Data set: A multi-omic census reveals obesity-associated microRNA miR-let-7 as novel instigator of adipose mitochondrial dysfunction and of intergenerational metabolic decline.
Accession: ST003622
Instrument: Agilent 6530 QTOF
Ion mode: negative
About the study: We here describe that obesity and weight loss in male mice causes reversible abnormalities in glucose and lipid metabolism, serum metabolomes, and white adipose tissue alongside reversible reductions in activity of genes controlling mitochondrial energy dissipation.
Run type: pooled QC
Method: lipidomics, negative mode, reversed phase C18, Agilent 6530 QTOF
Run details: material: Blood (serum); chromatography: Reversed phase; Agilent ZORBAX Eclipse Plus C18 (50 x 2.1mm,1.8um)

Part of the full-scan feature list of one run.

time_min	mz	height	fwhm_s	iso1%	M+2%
4.09	764.527	3.4e3	10	-	-
4.14	857.518	2.1e5	5	48	-
4.14	881.517	1.7e4	6	53	-
4.14	939.521	1.3e4	6	51	-
4.14	1021.525	3.9e3	6	64	-
4.16	61.988	3.4e3	83	-	-
4.17	602.481	7.0e4	6	40	13
4.20	759.564	3.3e4	6	46	14
4.20	841.568	4.5e3	7	52	17
4.21	923.585	3.5e3	7	52	-
4.22	859.530	3.8e4	14	45	14
4.22	887.617	9.1e3	6	58	33
4.27	965.536	6.7e3	6	61	-
4.28	883.533	1.0e5	6	52	-
4.28	745.501	8.9e3	6	45	-
4.31	747.563	1.2e4	6	49	14
4.33	465.306	6.6e3	14	-	-
4.34	1063.688	4.1e3	6	77	28
4.38	616.496	5.2e3	6	40	18
4.40	835.533	1.6e4	6	53	16
4.41	871.533	1.2e4	6	57	19
4.41	700.535	4.6e3	6	43	-
4.45	143.991	5.3e3	165	-	-
4.45	159.976	3.7e3	81	-	-
4.46	311.294	1.3e4	6	25	-
4.47	732.561	6.0e4	5	44	13
4.47	768.537	9.2e3	6	45	45
4.47	814.562	6.9e3	5	60	26
4.47	846.556	5.1e3	6	57	22
4.50	119.035	2.0e5	79	6	-
4.52	788.543	9.6e3	7	52	26
4.52	1426.841	4.1e3	6	89	40
4.54	446.374	1.5e4	7	36	7
4.54	239.058	7.2e3	6	-	-
4.54	313.078	5.1e3	7	-	-
4.54	239.088	5.0e3	10	-	-
4.55	387.025	1.0e4	83	-	-
4.55	305.022	2.0e4	204	-	-
4.55	445.365	7.8e3	6	-	-
4.57	337.309	1.0e4	6	25	-
4.58	519.368	6.7e3	6	34	21
4.58	812.544	3.8e3	8	55	-
4.59	843.583	1.4e4	6	51	15
4.59	925.586	5.1e3	6	58	22
4.59	1452.858	4.3e3	6	85	38
4.60	761.580	1.2e5	5	44	12
4.60	171.026	1.6e4	8	6	-
4.60	747.520	1.0e4	6	51	14
4.60	687.541	3.5e3	6	53	22
4.61	943.552	6.1e3	4	53	21
4.62	861.550	1.6e5	5	49	15
4.62	709.501	8.1e3	5	52	-
4.62	461.362	3.6e3	6	37	-
4.63	537.378	1.4e4	6	42	-
4.64	627.498	1.2e5	6	44	-
4.66	909.549	3.9e4	6	58	-
4.66	830.558	5.6e3	7	42	14
4.68	885.550	2.0e6	6	53	17
4.68	885.782	1.7e5	5	49	12
4.69	967.552	3.5e4	9	55	19
4.69	1049.555	7.6e3	8	60	26
4.69	752.535	4.0e3	10	-	-
4.69	1043.539	3.8e3	7	58	-
4.70	629.511	3.4e4	7	45	11
4.70	1065.522	3.7e3	8	57	24
4.70	717.567	4.3e3	11	-	-
4.70	1131.557	3.5e3	10	69	-
4.71	828.545	7.5e3	5	-	-
4.72	711.516	3.6e3	6	-	-
4.73	814.558	3.4e4	11	47	-
4.73	653.512	4.0e3	5	54	-
4.74	804.582	4.5e3	6	-	-
4.74	829.547	3.9e3	6	-	-
4.74	559.469	3.7e3	12	-	-
4.74	915.600	6.8e3	7	60	24
4.75	714.551	5.3e4	6	45	22
4.75	750.527	5.4e3	7	49	-
4.76	896.562	5.5e3	16	56	-
4.78	479.372	4.3e4	6	33	9
4.78	899.565	9.5e3	7	53	-
4.79	445.198	2.4e4	101	-	-
4.79	561.376	8.1e3	5	39	-
4.80	158.974	2.3e4	10	18	6
4.80	838.559	2.1e4	14	48	-
4.80	911.564	1.9e4	5	55	21
4.80	100.933	1.2e4	9	-	-
4.80	156.995	6.4e3	17	-	-
4.80	488.377	5.9e3	6	-	-
4.80	422.130	5.8e3	8	-	-
4.80	340.125	5.3e3	7	-	-
4.80	401.135	4.9e3	7	-	-
4.80	501.374	3.7e3	6	38	72
4.81	171.026	4.4e4	8	7	-
4.81	299.005	2.5e4	14	12	6
4.81	489.374	2.3e4	6	30	9
4.81	127.000	1.6e4	8	-	-
4.81	293.176	1.6e4	9	21	-
4.81	143.991	1.5e4	7	-	-
4.81	265.147	1.2e4	7	17	-
4.81	381.008	1.2e4	13	15	-
4.81	291.198	9.9e3	8	-	-
4.81	341.109	9.8e3	7	17	-
4.81	277.183	9.0e3	8	21	-
4.81	89.024	8.2e3	9	-	-
4.81	309.173	7.5e3	9	21	53
4.81	61.988	6.6e3	7	-	-
4.81	469.027	5.8e3	11	16	-
4.81	319.229	5.7e3	7	16	-
4.81	116.971	5.2e3	6	-	-
4.81	465.307	4.8e3	39	-	-
4.81	101.000	3.9e3	4	-	-
4.82	112.985	9.7e4	11	2	-
4.82	773.532	2.1e4	5	47	16
4.82	387.025	1.6e4	19	13	-
4.82	305.214	9.6e3	8	22	-
4.82	400.144	9.3e3	8	-	-
4.82	68.995	8.3e3	12	-	-
4.82	375.178	4.5e3	11	-	-
4.82	283.031	4.5e3	8	-	-
4.82	181.070	4.3e3	16	-	-
4.82	291.007	4.2e3	18	-	-
4.82	545.013	4.1e3	9	-	-
4.82	787.594	4.0e3	5	-	-
4.82	397.225	3.8e3	8	23	-
4.83	119.035	3.0e5	3	6	1
4.83	305.022	2.9e4	20	12	3
4.83	194.988	2.7e4	11	6	-
4.83	201.035	1.4e4	13	-	-
4.83	463.011	1.1e4	9	15	8
4.83	248.960	6.5e3	9	-	-
4.83	353.201	5.5e3	7	22	-
4.83	802.559	4.8e3	7	64	-
4.83	376.101	4.4e3	8	38	-
4.83	150.998	3.4e3	9	-	-
4.84	337.229	4.1e3	8	-	-
4.84	888.567	8.5e4	5	30	-
4.84	179.055	5.2e3	9	-	-
4.85	446.202	6.0e3	42	25	-
4.85	421.156	3.5e3	10	-	-
4.88	507.366	4.6e3	12	-	-
4.88	425.361	3.9e3	22	35	-
4.89	920.563	3.9e3	13	56	-
4.89	760.493	3.6e3	5	-	-
4.91	872.563	6.2e3	9	49	-
4.92	736.503	4.9e3	8	-	-
4.93	790.559	3.4e4	7	46	-
4.93	734.533	4.2e3	9	-	-
4.94	922.577	8.6e3	8	58	-
4.94	840.575	6.4e4	7	51	16
4.94	239.092	4.0e3	6	-	-
4.95	758.577	4.9e4	6	49	14
4.95	698.556	4.7e4	6	45	12
4.95	812.549	7.9e3	8	46	-
4.96	863.563	1.2e4	7	-	-
4.96	788.587	6.6e3	7	51	-
4.98	912.573	1.3e4	7	-	-
4.99	864.574	6.5e4	7	49	16
4.99	911.565	6.2e3	7	-	-
4.99	946.577	9.6e3	6	53	21
5.00	970.575	4.2e3	7	55	-
5.03	828.573	4.0e3	7	51	-
5.04	223.019	3.9e4	24	-	-
5.05	239.058	5.8e3	5	-	-
5.07	313.077	8.2e3	5	-	-
5.07	1454.873	6.1e3	5	86	41
5.08	981.586	3.5e3	5	40	-
5.08	409.309	3.5e3	21	33	-
5.09	974.565	3.9e3	7	58	23
5.10	156.999	4.6e3	2	-	-
5.11	898.578	3.5e4	8	54	19
5.11	913.580	1.2e4	6	61	24
5.13	876.597	1.0e4	5	-	-
5.13	738.506	6.3e3	6	45	15
5.13	792.539	4.5e3	10	50	43
5.13	1574.136	1.3e4	5	94	51
5.13	802.558	6.9e3	6	47	-
5.14	742.537	1.4e4	7	45	14
5.14	846.585	1.0e4	7	52	16
5.14	786.507	5.9e3	7	64	-
5.15	816.576	8.9e5	7	51	14
5.15	870.552	9.8e3	5	54	-
5.15	877.599	4.4e3	6	-	-
5.15	234.975	4.3e3	13	-	-
5.15	775.548	4.0e3	7	70	28
5.18	1598.138	7.3e3	6	95	56
5.19	864.576	3.5e5	7	50	-
5.19	946.578	9.9e3	10	59	-
5.19	790.549	6.4e3	7	50	-
5.20	766.537	9.3e3	7	56	-
5.20	918.548	3.7e3	7	63	26
5.21	840.576	5.5e5	7	51	-
5.21	1622.138	7.7e3	7	98	57
5.21	894.564	7.2e3	7	51	-
5.21	1646.136	4.9e3	5	94	56
5.21	901.591	3.4e3	13	-	-
5.22	804.573	4.0e3	10	55	24
5.23	789.611	4.8e3	7	-	-
5.23	826.560	3.8e3	8	72	-
5.24	339.325	4.4e3	16	26	-
5.25	922.578	2.0e4	9	56	-
5.29	59.076	3.9e3	11	-	-
5.32	842.589	1.5e5	17	-	-
5.32	365.340	7.1e3	6	34	-
5.32	714.506	3.0e4	6	45	12
5.32	796.511	5.4e3	6	44	16
5.35	792.573	3.3e4	7	46	14
5.35	874.575	4.0e3	8	46	-
5.36	890.591	3.4e4	7	56	20
5.36	972.596	3.5e3	9	62	35
5.37	554.513	4.5e3	7	39	-
5.37	552.497	4.0e3	11	48	-
5.37	846.533	3.9e3	2	-	-
5.37	762.507	1.8e5	6	49	-
5.37	866.590	1.1e5	8	54	-
5.37	844.509	2.4e4	2	53	-
5.37	926.593	3.6e3	12	-	-
5.38	948.593	1.1e4	8	54	-
5.38	614.534	8.3e3	7	46	-
5.39	738.507	7.4e4	6	44	-
5.40	820.513	1.1e4	6	51	-
5.40	845.587	7.0e3	7	-	-
5.42	843.593	7.5e4	13	-	-
5.42	655.421	4.2e3	6	47	16
5.42	924.593	1.6e4	13	54	-
5.42	239.093	3.7e3	16	-	-
5.43	582.508	4.3e3	6	46	-
5.43	1006.597	4.1e3	11	58	-
5.44	156.997	5.5e3	34	-	-
5.44	565.445	4.5e3	16	31	-
5.45	387.024	6.4e3	8	14	-
5.47	637.466	5.7e3	6	47	22
5.47	830.590	1.3e4	8	47	19
5.50	740.521	3.2e4	7	49	-
5.52	878.604	6.3e3	5	-	-
5.52	848.590	6.1e3	8	48	-
5.52	804.577	3.7e3	8	-	-
5.52	794.552	3.4e3	10	-	-
5.53	900.593	3.2e4	11	51	-
5.53	744.553	7.9e3	9	47	-
5.54	818.591	4.4e5	8	49	13
5.54	788.522	5.0e4	6	49	15
5.54	854.590	6.8e3	12	54	-
5.54	870.525	5.8e3	3	54	-
5.54	976.580	3.8e3	12	54	-
5.55	764.522	1.0e5	6	47	13
5.55	1578.167	5.7e3	7	102	67
5.55	872.563	5.4e3	8	-	-
5.55	870.598	3.8e3	3	-	-
5.56	824.577	4.6e3	8	48	-
5.57	846.527	1.1e4	7	53	-
5.59	850.596	3.8e3	10	50	27
5.61	982.596	6.8e3	14	59	24
5.61	239.058	4.5e3	4	-	-
5.62	826.595	8.7e3	7	56	-
5.62	156.996	5.3e3	24	-	-
5.62	313.077	4.8e3	6	25	19
5.62	786.607	4.4e3	7	51	-
5.62	353.341	3.5e3	17	33	-
5.63	381.008	6.3e3	14	-	-
5.63	726.587	5.5e3	6	46	17
5.66	223.019	3.6e4	14	-	-
5.66	305.022	2.4e4	12	-	-
5.66	387.025	9.8e3	10	14	-
5.66	463.011	5.0e3	11	-	-
5.67	239.091	4.5e3	9	-	-
5.69	698.511	8.4e3	8	52	-
5.72	828.516	1.8e4	6	44	-
5.73	746.512	1.0e5	7	47	-
5.73	716.522	7.7e3	8	46	13
5.75	804.515	9.8e3	6	51	-
5.75	852.610	8.1e3	7	52	-
5.75	1008.612	7.1e3	8	60	22
5.76	626.535	3.8e3	7	-	-
5.76	722.511	5.7e4	7	46	-
5.77	596.524	5.4e4	6	39	10
5.78	820.575	4.1e3	6	50	47
5.78	1002.596	3.6e3	10	58	26
5.79	830.554	6.9e3	11	45	-
5.79	536.502	5.8e3	7	42	11
5.80	926.609	3.3e4	9	58	19
5.81	748.526	5.8e4	10	48	-
5.81	1630.199	6.6e3	6	103	55
5.81	844.607	5.5e5	7	51	14
5.81	770.568	9.6e3	7	51	-
5.81	904.627	4.8e3	7	64	25
5.82	898.584	6.8e3	5	50	-
5.82	874.616	5.1e3	7	53	-
5.83	724.524	1.4e4	9	41	-
5.85	234.975	3.6e3	11	-	-
5.86	892.606	8.2e4	7	55	18
5.86	974.609	5.0e3	11	59	-
5.86	1654.200	4.3e3	6	113	62
5.86	832.599	3.8e3	14	53	-
5.87	772.528	2.6e4	6	51	-
5.87	898.605	5.2e3	5	55	-
5.87	1678.199	3.4e3	8	111	61
5.88	868.607	3.7e5	7	52	-
5.88	854.577	4.2e3	9	56	-
5.90	794.569	6.8e3	9	59	-
5.90	774.539	5.3e3	10	-	-
5.90	922.584	4.2e3	8	-	-
5.90	872.618	3.9e3	8	-	-
5.92	950.609	2.5e4	10	55	-
5.92	547.435	3.7e3	7	36	-
5.93	591.425	7.3e3	6	45	16
5.93	817.639	3.5e3	10	-	-
5.95	750.537	8.0e3	15	38	-
5.95	1032.612	5.4e3	9	57	-
5.95	804.610	4.4e3	9	53	-
5.97	239.094	4.1e3	6	-	-
6.00	742.538	5.5e4	6	43	12
6.00	824.541	1.1e4	7	46	18
6.01	895.624	7.4e3	8	-	-
6.03	367.356	1.9e4	13	28	-
6.03	820.605	1.4e4	8	54	16
6.03	598.539	1.0e4	7	45	10
6.04	790.537	2.9e4	7	55	16
6.05	563.436	3.8e3	9	37	-
6.05	449.359	3.6e3	15	-	-
6.06	930.551	3.7e3	7	60	24
6.07	766.538	1.1e5	7	49	13
6.07	848.543	2.0e4	7	58	17
6.08	642.565	3.7e3	7	48	-
6.10	873.622	3.6e3	5	-	-
6.10	870.621	8.2e4	8	51	-
6.10	473.398	4.1e4	13	36	-
6.10	952.625	1.3e4	8	64	22
6.10	1034.625	5.6e3	7	56	-
6.10	700.527	4.5e3	7	49	-
6.13	561.450	3.8e3	7	43	-
6.14	239.092	5.5e3	11	-	-
6.14	239.058	5.2e3	5	-	-
6.17	858.621	8.5e3	8	59	-
6.18	843.657	1.2e4	16	-	-
6.22	846.622	1.1e5	9	50	16
6.22	928.625	1.9e4	8	53	18
6.23	1010.627	6.5e3	10	57	23
6.24	849.625	4.5e3	8	-	-
6.24	882.622	4.2e3	11	60	27
6.24	915.599	7.3e3	6	63	23
6.26	869.667	1.7e4	9	-	-
6.26	239.093	4.9e3	6	-	-
6.30	831.655	4.7e3	8	55	-
6.31	814.640	2.1e4	7	55	-
6.31	790.594	3.5e3	7	-	-
6.32	754.619	2.5e4	7	51	17
6.32	854.627	4.3e3	8	65	-
6.33	381.371	7.4e3	19	-	-
6.34	487.377	5.9e3	8	-	-
6.37	561.450	4.5e3	6	54	-
6.39	857.669	7.0e3	8	-	-
6.39	726.542	9.9e3	7	50	-
6.40	774.543	5.9e4	7	53	-
6.40	856.549	1.1e4	7	51	-
6.41	922.657	6.2e3	18	59	-
6.41	744.553	5.2e3	7	44	17
6.42	780.634	3.0e4	8	53	17
6.43	840.655	2.5e4	8	54	-
6.43	818.615	4.8e3	11	51	-
6.43	871.661	3.8e3	6	-	-
6.43	858.665	3.7e3	9	-	-
6.43	750.543	4.8e4	7	47	-
6.44	832.548	8.4e3	7	53	-
6.45	728.557	1.2e4	7	47	14
6.46	816.641	1.3e4	9	56	-
6.48	776.558	5.1e4	8	49	-
6.48	858.565	9.7e3	8	52	-
6.48	624.555	8.4e3	8	43	25
6.48	954.642	3.5e3	15	-	-
6.50	872.638	1.9e4	14	55	19
6.50	834.561	6.4e3	8	52	19
6.51	752.558	3.2e4	7	46	14
6.51	239.095	4.9e3	19	23	-
6.53	621.472	5.8e3	16	-	-
6.57	842.669	2.4e4	7	51	-
6.57	844.652	4.8e3	5	-	-
6.58	896.641	1.2e4	8	53	27
6.61	920.641	5.6e3	11	58	-
6.62	605.477	2.5e4	7	41	-
6.62	1009.679	4.5e3	8	63	27
6.63	845.674	5.4e4	8	54	17
6.63	866.671	1.2e4	7	60	24
6.63	806.649	1.6e4	7	54	19
6.63	778.573	1.0e4	8	47	-
6.63	927.678	1.0e4	8	60	22
6.63	948.674	3.4e3	7	68	29
6.68	800.660	2.2e4	6	50	16
6.69	768.634	1.4e4	7	52	19
6.69	828.658	1.2e4	7	55	-
6.69	848.644	5.4e3	7	-	-
6.69	882.640	4.0e3	8	60	-
6.69	1036.697	3.6e3	8	39	-
6.70	871.690	6.9e4	8	56	17
6.70	953.693	1.3e4	8	63	24
6.71	910.659	3.4e3	9	56	-
6.72	1035.696	5.5e3	8	-	-
6.72	874.693	3.4e3	3	-	-
6.72	650.570	3.6e3	7	42	-
6.75	794.649	7.3e3	8	59	18
6.75	854.672	6.3e3	7	56	22
